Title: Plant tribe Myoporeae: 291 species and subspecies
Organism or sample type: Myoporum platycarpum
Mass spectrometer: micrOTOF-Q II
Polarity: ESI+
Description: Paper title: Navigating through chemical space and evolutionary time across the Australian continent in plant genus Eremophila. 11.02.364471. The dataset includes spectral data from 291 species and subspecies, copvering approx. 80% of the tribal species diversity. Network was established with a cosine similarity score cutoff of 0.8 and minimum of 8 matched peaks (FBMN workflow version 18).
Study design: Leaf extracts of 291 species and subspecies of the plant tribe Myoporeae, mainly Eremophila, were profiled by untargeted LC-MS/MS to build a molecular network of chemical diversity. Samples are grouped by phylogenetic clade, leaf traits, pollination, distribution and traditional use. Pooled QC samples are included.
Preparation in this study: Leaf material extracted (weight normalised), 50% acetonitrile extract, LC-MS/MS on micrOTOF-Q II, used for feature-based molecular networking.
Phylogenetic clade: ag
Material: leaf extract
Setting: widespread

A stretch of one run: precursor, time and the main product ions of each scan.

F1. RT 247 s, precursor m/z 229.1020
179.075 17
161.059 23
153.052 12
151.077 10
137.060 10
135.080 17
134.067 6
133.066 52
125.054 5
119.049 5
111.044 51
109.065 33
105.069 39
103.039 7
99.005 5
93.072 5
91.053 10
81.069 100
79.054 21
77.036 7
71.012 11
67.053 8

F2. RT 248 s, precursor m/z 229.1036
179.073 16
161.061 25
153.057 13
151.075 24
137.059 17
135.079 25
134.070 8
133.066 60
125.057 7
123.082 10
119.044 6
115.051 13
111.044 79
109.065 45
105.070 53
91.053 9
83.048 7
82.074 11
81.070 100
79.055 15
71.014 12
67.055 12

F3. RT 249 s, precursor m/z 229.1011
179.069 14
161.059 23
153.060 11
151.075 25
137.060 16
135.082 19
134.067 10
133.065 58
125.060 10
119.049 7
111.044 69
109.065 38
107.049 9
105.069 62
103.041 7
99.008 8
93.067 7
91.055 8
81.070 100
79.054 24
71.011 11
67.053 7

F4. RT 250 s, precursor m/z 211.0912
179.070 35
161.058 52
147.030 7
146.035 6
138.028 10
136.084 7
135.080 100
134.069 9
133.065 50
125.025 14
119.050 10
109.064 11
107.051 8
106.077 7
105.071 57
103.054 8
91.054 10
82.073 7
81.069 67
79.051 25
77.038 8
71.013 6

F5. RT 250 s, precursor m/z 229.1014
179.070 15
161.061 27
153.055 12
151.074 13
137.060 13
135.080 32
133.065 73
125.057 8
123.080 9
115.050 6
111.043 57
109.065 40
107.051 6
105.071 42
99.005 8
93.068 7
91.056 6
83.051 8
81.069 100
79.055 15
71.012 15
67.053 11

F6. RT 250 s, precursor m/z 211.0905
179.070 37
161.061 40
151.038 7
146.036 17
138.034 10
136.079 16
135.079 100
134.068 9
133.066 55
125.026 16
119.048 8
117.070 7
115.052 8
109.065 9
105.069 51
95.087 7
93.069 10
91.052 8
82.073 7
81.069 76
79.053 21
77.037 7

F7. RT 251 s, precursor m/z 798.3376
409.236 5
409.188 8
408.192 20
373.154 5
230.106 14
229.106 100
212.095 4
211.097 47
193.086 33
179.075 3

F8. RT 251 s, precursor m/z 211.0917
179.070 41
162.064 7
161.061 49
151.073 16
151.037 11
146.035 19
138.029 12
136.081 16
135.080 100
133.065 46
125.022 13
120.056 6
119.050 11
115.054 9
109.065 12
107.046 10
105.070 68
103.054 9
93.069 9
91.053 14
81.069 77
79.054 17

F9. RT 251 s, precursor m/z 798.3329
409.245 4
409.189 6
408.476 3
408.406 4
408.186 35
391.149 6
373.149 4
357.139 3
231.119 3
230.152 4
230.111 6
229.106 100
212.094 5
211.156 3
211.097 40
194.094 5
193.085 32
179.068 5

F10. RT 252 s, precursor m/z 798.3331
409.191 12
408.182 54
373.179 3
230.108 17
229.107 100
212.094 6
211.097 44
194.087 9
193.087 28
179.064 5

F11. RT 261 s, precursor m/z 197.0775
161.054 8
133.062 21
105.071 21
103.054 6
93.068 8
91.053 6
82.075 6
81.069 100
81.032 6
79.055 26
77.044 9

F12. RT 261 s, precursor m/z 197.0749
151.079 11
133.068 17
115.941 5
105.069 19
91.056 5
82.078 6
81.070 100
79.055 15
77.038 10
